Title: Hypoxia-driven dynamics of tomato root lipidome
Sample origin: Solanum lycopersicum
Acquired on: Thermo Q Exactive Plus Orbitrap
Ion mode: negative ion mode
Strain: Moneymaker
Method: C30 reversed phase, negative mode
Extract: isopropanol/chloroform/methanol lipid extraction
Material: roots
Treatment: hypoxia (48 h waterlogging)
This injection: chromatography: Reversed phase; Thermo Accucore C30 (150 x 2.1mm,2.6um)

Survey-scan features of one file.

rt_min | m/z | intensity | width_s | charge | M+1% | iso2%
1.20 | 171.8595 | 1.4e5 | 10 | - | - | -
1.20 | 688.3700 | 1.2e5 | 6 | - | - | -
1.20 | 428.0696 | 1.1e5 | 11 | - | - | -
1.20 | 217.0808 | 1.0e5 | 6 | - | - | -
1.20 | 249.1494 | 9.4e4 | 10 | - | - | -
1.20 | 363.2025 | 7.1e4 | 8 | - | - | -
1.23 | 207.8361 | 6.3e5 | 8 | - | - | -
1.23 | 255.8221 | 5.5e5 | 8 | - | - | -
1.23 | 257.8190 | 5.5e5 | 6 | - | - | -
1.23 | 303.9726 | 4.7e5 | 6 | - | - | -
1.23 | 554.1695 | 4.6e5 | 8 | 1 | 39 | 10
1.23 | 334.1653 | 2.9e5 | 6 | - | - | -
1.23 | 237.1494 | 2.4e5 | 10 | - | - | -
1.23 | 167.8335 | 2.2e5 | 10 | - | - | -
1.23 | 209.8331 | 2.0e5 | 8 | - | - | -
1.23 | 135.8935 | 2.0e5 | 11 | - | - | -
1.23 | 169.8330 | 1.6e5 | 6 | - | - | -
1.23 | 279.1638 | 1.5e5 | 5 | - | - | -
1.23 | 509.1636 | 1.4e5 | 16 | - | - | -
1.23 | 277.8745 | 7.6e4 | 13 | - | - | -
1.25 | 142.9277 | 5.5e5 | 11 | - | - | -
1.25 | 179.8914 | 5.1e5 | 8 | - | - | -
1.25 | 163.8963 | 3.9e5 | 10 | - | - | -
1.25 | 170.8322 | 3.8e5 | 8 | - | - | -
1.25 | 168.8352 | 3.0e5 | 8 | - | - | -
1.25 | 312.7690 | 2.5e5 | 6 | - | - | -
1.25 | 314.7660 | 2.2e5 | 6 | - | - | -
1.25 | 215.8680 | 1.9e5 | 8 | - | - | -
1.25 | 172.8292 | 1.6e5 | 10 | - | - | -
1.25 | 293.8697 | 1.6e5 | 8 | - | - | -
1.25 | 165.8934 | 1.5e5 | 8 | - | - | -
1.25 | 132.8666 | 1.4e5 | 16 | - | - | -
1.25 | 217.8651 | 1.3e5 | 8 | - | - | -
1.25 | 190.8585 | 1.2e5 | 6 | - | - | -
1.25 | 132.8989 | 1.2e5 | 10 | - | - | -
1.25 | 173.8681 | 1.1e5 | 8 | - | - | -
1.25 | 539.1100 | 8.7e4 | 19 | - | - | -
1.25 | 187.9410 | 7.7e4 | 53 | - | - | -
1.25 | 316.7628 | 7.3e4 | 6 | - | - | -
1.25 | 457.1832 | 7.2e4 | 8 | - | - | -
1.25 | 134.8639 | 7.0e4 | 14 | - | - | -
1.25 | 135.9012 | 6.9e4 | 6 | - | - | -
1.28 | 322.7977 | 7.6e4 | 8 | - | - | -
1.28 | 293.1008 | 7.5e4 | 10 | - | - | -
1.28 | 175.8652 | 7.3e4 | 8 | - | - | -
1.31 | 112.9815 | 1.7e5 | 43 | - | - | -
1.33 | 144.8653 | 6.8e4 | 24 | - | - | -
1.36 | 394.0792 | 3.6e5 | 16 | 1 | 19 | -
1.36 | 117.9177 | 3.2e5 | 18 | - | - | -
1.36 | 421.2265 | 3.0e5 | 11 | 1 | 24 | -
1.36 | 112.9882 | 9.5e4 | 24 | - | - | -
1.36 | 144.9158 | 7.1e4 | 11 | - | - | -
1.39 | 302.0463 | 5.9e5 | 19 | 1 | 17 | -
1.39 | 131.9143 | 3.9e5 | 18 | - | - | -
1.39 | 350.0463 | 3.5e5 | 18 | 1 | 19 | -
1.39 | 265.2861 | 1.5e5 | 10 | - | - | -
1.39 | 353.2003 | 1.3e5 | 8 | - | - | -
1.39 | 258.0567 | 1.2e5 | 16 | - | - | -
1.39 | 454.1300 | 1.1e5 | 19 | 1 | 26 | -
1.39 | 265.0050 | 1.1e5 | 11 | - | - | -
1.39 | 410.0707 | 9.1e4 | 11 | 1 | 37 | -
1.39 | 174.9253 | 8.5e4 | 14 | - | - | -
1.39 | 287.9033 | 7.6e4 | 11 | - | - | -
1.39 | 315.2538 | 7.3e4 | 10 | - | - | -
1.39 | 115.8785 | 6.8e4 | 24 | - | - | -
1.41 | 531.3028 | 2.4e5 | 10 | 1 | 32 | -
1.41 | 305.0485 | 1.3e5 | 19 | - | - | -
1.41 | 286.0514 | 9.5e4 | 14 | - | - | -
1.41 | 241.9134 | 7.0e4 | 14 | - | - | -
1.44 | 365.0730 | 1.2e5 | 11 | - | - | -
1.44 | 158.9898 | 9.2e4 | 46 | - | - | -
1.44 | 278.1877 | 9.1e4 | 19 | - | - | -
1.47 | 117.9349 | 3.9e5 | 29 | - | - | -
1.47 | 144.9163 | 7.6e4 | 21 | - | - | -
1.49 | 257.0486 | 4.3e5 | 18 | - | - | -
1.49 | 131.0337 | 2.0e5 | 18 | - | - | -
1.49 | 173.1173 | 9.3e4 | 20 | - | - | -
1.49 | 144.9280 | 7.2e4 | 18 | - | - | -
1.52 | 397.2263 | 9.7e4 | 6 | - | - | -
1.55 | 163.0237 | 3.8e5 | 17 | - | - | -
1.57 | 325.1842 | 5.7e5 | 40 | 1 | 22 | -
1.57 | 688.3736 | 4.4e5 | 6 | 1 | 39 | -
1.57 | 587.3653 | 2.1e5 | 6 | - | - | -
1.57 | 359.2075 | 1.3e5 | 21 | 1 | 26 | -
1.57 | 393.1046 | 1.3e5 | 6 | - | - | -
1.57 | 442.1076 | 1.2e5 | 8 | - | - | -
1.57 | 438.1019 | 1.1e5 | 5 | - | - | -
1.57 | 441.1095 | 9.3e4 | 6 | - | - | -
1.57 | 171.1017 | 8.9e4 | 17 | - | - | -
1.57 | 306.2192 | 8.0e4 | 13 | - | - | -
1.60 | 221.1542 | 2.9e5 | 21 | - | - | -
1.60 | 295.2276 | 1.1e5 | 29 | - | - | -
1.60 | 293.3384 | 9.3e4 | 12 | - | - | -
1.62 | 113.9248 | 6.4e5 | 54 | - | - | -
1.62 | 131.9143 | 5.3e5 | 16 | - | - | -
1.62 | 134.9205 | 1.1e5 | 29 | - | - | -
1.62 | 280.0755 | 1.0e5 | 17 | - | - | -
1.62 | 115.9593 | 8.9e4 | 29 | - | - | -
1.65 | 133.9223 | 4.9e5 | 54 | 1 | 13 | -
1.65 | 114.9326 | 3.9e5 | 33 | - | - | -
1.65 | 156.9799 | 3.7e5 | 35 | 1 | 4 | 11
1.65 | 316.0619 | 2.3e5 | 16 | 1 | 14 | -
1.65 | 271.0644 | 1.7e5 | 17 | - | - | -
1.65 | 101.9227 | 1.4e5 | 66 | - | - | -
1.65 | 279.1635 | 1.3e5 | 12 | - | - | -
1.65 | 351.0904 | 9.6e4 | 15 | - | - | -
1.65 | 102.9305 | 9.6e4 | 56 | - | - | -
1.65 | 144.9172 | 9.4e4 | 8 | - | - | -
1.65 | 144.9160 | 9.1e4 | 14 | - | - | -
1.65 | 176.9123 | 8.9e4 | 28 | - | - | -
1.65 | 380.0931 | 8.8e4 | 21 | 1 | 24 | -
1.65 | 115.9150 | 8.7e4 | 20 | - | - | -
1.68 | 311.1687 | 6.2e5 | 18 | 1 | 18 | -
1.68 | 233.1543 | 5.2e5 | 22 | 1 | 18 | -
1.68 | 100.9244 | 4.9e5 | 38 | - | - | -
1.68 | 101.9322 | 3.8e5 | 55 | 1 | 7 | 8
1.68 | 190.9275 | 3.5e5 | 190 | - | - | -
1.68 | 101.9399 | 3.2e5 | 42 | - | - | -
1.68 | 160.9172 | 3.0e5 | 24 | - | - | -
1.68 | 235.9257 | 2.6e5 | 46 | - | - | -
1.68 | 309.1742 | 2.3e5 | 12 | 1 | 19 | -
1.68 | 130.9277 | 2.2e5 | 83 | - | - | -
1.68 | 474.2624 | 2.1e5 | 22 | 1 | 26 | -
1.68 | 160.9727 | 1.9e5 | 29 | - | - | -
1.77 | 291.1604 | 1.0e5 | 26 | - | - | -
1.78 | 249.1494 | 2.4e5 | 25 | 1 | 17 | -
1.78 | 193.9305 | 8.0e4 | 23 | - | - | -
1.79 | 293.2118 | 1.4e5 | 25 | 1 | 25 | -
1.79 | 297.1707 | 1.1e5 | 24 | - | - | -
1.79 | 417.2394 | 8.1e4 | 23 | - | - | -
1.79 | 323.1500 | 7.0e4 | 10 | - | - | -
1.81 | 277.1444 | 3.8e5 | 24 | 1 | 15 | -
1.81 | 112.9800 | 8.4e4 | 8 | - | - | -
1.83 | 117.9177 | 3.7e5 | 17 | - | - | -
1.83 | 148.9378 | 8.9e4 | 59 | - | - | -
1.83 | 115.9155 | 7.3e4 | 24 | - | - | -
1.84 | 421.2265 | 2.3e5 | 14 | 1 | 27 | -
1.85 | 146.9206 | 3.0e5 | 220 | - | - | -
1.85 | 353.2003 | 1.4e5 | 17 | - | - | -
1.85 | 113.0231 | 1.3e5 | 20 | - | - | -
1.85 | 144.9781 | 9.0e4 | 24 | - | - | -
1.85 | 144.9163 | 8.1e4 | 12 | - | - | -
1.87 | 115.8799 | 7.4e4 | 26 | - | - | -
1.93 | 121.0281 | 3.7e5 | 28 | - | - | -
1.93 | 384.1898 | 1.0e5 | 31 | - | - | -
1.95 | 146.9374 | 9.4e4 | 85 | - | - | -
1.97 | 131.9143 | 4.7e5 | 10 | - | - | -
1.97 | 287.9036 | 7.7e4 | 69 | - | - | -
1.98 | 112.9883 | 8.5e4 | 17 | - | - | -
2.00 | 199.8503 | 3.4e5 | 180 | - | - | -
2.00 | 303.8984 | 5.4e5 | 177 | - | - | -
2.00 | 100.9244 | 5.0e5 | 10 | - | - | -
2.00 | 305.2156 | 3.6e5 | 41 | - | - | -
2.00 | 147.9200 | 1.7e5 | 81 | - | - | -
2.00 | 115.8786 | 9.2e4 | 36 | - | - | -
2.00 | 112.9455 | 8.5e4 | 23 | - | - | -
2.00 | 129.9350 | 7.8e4 | 17 | - | - | -
2.00 | 115.9152 | 7.1e4 | 9 | - | - | -
2.00 | 393.1046 | 7.0e4 | 12 | - | - | -
2.00 | 438.1019 | 6.8e4 | 8 | - | - | -
2.01 | 101.9399 | 3.4e5 | 14 | - | - | -
2.01 | 442.1076 | 8.1e4 | 11 | 1 | 38 | -
2.04 | 151.9877 | 7.9e4 | 133 | - | - | -
2.05 | 115.8797 | 6.8e4 | 3 | - | - | -
2.07 | 422.0674 | 1.2e5 | 22 | 1 | 28 | -
2.07 | 337.2056 | 8.1e4 | 7 | - | - | -
2.07 | 526.3149 | 7.2e4 | 34 | - | - | -
2.08 | 187.9258 | 1.5e5 | 220 | - | - | -
2.08 | 144.9793 | 7.7e4 | 7 | - | - | -
2.10 | 100.9245 | 4.3e5 | 5 | - | - | -
2.10 | 131.9143 | 4.3e5 | 13 | - | - | -
2.10 | 117.9177 | 3.2e5 | 10 | - | - | -
2.12 | 144.8658 | 8.5e4 | 20 | - | - | -
2.13 | 250.1447 | 2.0e5 | 29 | - | - | -
2.20 | 100.9245 | 4.4e5 | 5 | - | - | -
2.20 | 438.2626 | 7.6e4 | 26 | - | - | -
2.21 | 144.9162 | 8.1e4 | 13 | - | - | -
2.21 | 115.8795 | 7.1e4 | 9 | - | - | -
2.24 | 144.9165 | 9.7e4 | 9 | - | - | -
2.25 | 113.9248 | 5.6e5 | 14 | - | - | -
2.25 | 117.9177 | 3.4e5 | 6 | - | - | -
2.25 | 101.9400 | 3.1e5 | 9 | - | - | -
2.25 | 129.9350 | 9.7e4 | 16 | - | - | -
2.25 | 115.9154 | 9.0e4 | 12 | - | - | -
2.25 | 571.2889 | 7.0e4 | 19 | - | - | -
2.26 | 117.9349 | 4.0e5 | 18 | - | - | -
2.28 | 182.9877 | 8.9e4 | 117 | - | - | -
2.29 | 131.9143 | 4.4e5 | 4 | - | - | -
2.29 | 383.1865 | 3.4e5 | 31 | - | - | -
2.29 | 190.9204 | 3.4e5 | 281 | - | - | -
2.29 | 144.9282 | 1.0e5 | 36 | - | - | -
2.30 | 144.8659 | 7.9e4 | 9 | - | - | -
2.31 | 115.8786 | 7.3e4 | 8 | - | - | -
2.33 | 115.9153 | 7.9e4 | 12 | - | - | -
2.34 | 131.9143 | 4.4e5 | 32 | - | - | -
2.34 | 193.9305 | 8.4e4 | 36 | - | - | -
2.34 | 144.9794 | 7.7e4 | 12 | - | - | -
2.35 | 113.9248 | 5.6e5 | 10 | - | - | -
2.35 | 134.9205 | 1.2e5 | 28 | - | - | -
2.38 | 115.9601 | 7.3e4 | 5 | - | - | -
